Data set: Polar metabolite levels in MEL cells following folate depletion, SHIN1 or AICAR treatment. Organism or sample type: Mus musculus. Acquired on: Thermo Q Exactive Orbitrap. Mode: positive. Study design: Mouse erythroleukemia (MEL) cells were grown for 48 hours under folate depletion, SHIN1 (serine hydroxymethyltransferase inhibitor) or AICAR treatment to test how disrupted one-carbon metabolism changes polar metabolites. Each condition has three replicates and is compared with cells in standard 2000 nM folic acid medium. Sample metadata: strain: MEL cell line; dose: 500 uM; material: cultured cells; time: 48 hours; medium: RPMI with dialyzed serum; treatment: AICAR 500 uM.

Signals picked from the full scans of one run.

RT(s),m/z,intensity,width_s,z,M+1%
584,194.085,6.0e5,20,-,-
584,431.119,5.7e5,8,-,-
584,315.154,4.9e5,9,-,-
584,362.084,4.2e5,7,-,-
584,453.101,4.2e5,8,-,-
584,254.019,3.4e5,8,-,-
584,280.092,3.0e5,7,-,-
584,359.148,2.5e5,6,-,-
586,421.111,1.3e6,7,1,12
586,392.123,5.5e5,10,-,-
586,306.130,5.1e5,14,1,6
586,400.133,3.1e5,5,-,-
586,407.114,2.6e5,7,-,-
587,443.093,3.4e5,9,-,-
588,149.058,2.0e6,11,-,-
588,184.087,1.8e6,9,-,-
588,353.109,1.1e6,11,-,-
588,85.028,3.1e5,11,-,-
588,333.061,2.8e5,7,-,-
590,222.030,1.3e6,18,-,-
590,131.034,1.0e6,11,-,-
590,148.108,6.4e5,16,-,-
590,366.025,5.0e5,17,1,11
590,297.588,4.6e5,12,-,-
590,367.108,4.2e5,11,-,-
590,80.973,4.2e5,11,-,-
590,396.164,4.0e5,20,-,-
590,182.499,3.6e5,18,-,-
590,91.784,2.5e5,9,-,-
591,288.047,2.6e5,9,-,-
593,98.984,1.6e6,18,-,-
593,86.096,1.2e6,16,-,-
593,487.074,3.8e5,16,1,6
593,265.112,3.6e5,9,-,-
593,317.083,3.0e5,11,-,-
593,480.655,2.5e5,9,-,-
593,405.096,2.4e5,9,-,-
594,441.177,2.4e5,9,-,-
595,367.120,8.0e5,9,-,-
595,410.093,3.1e5,9,-,-
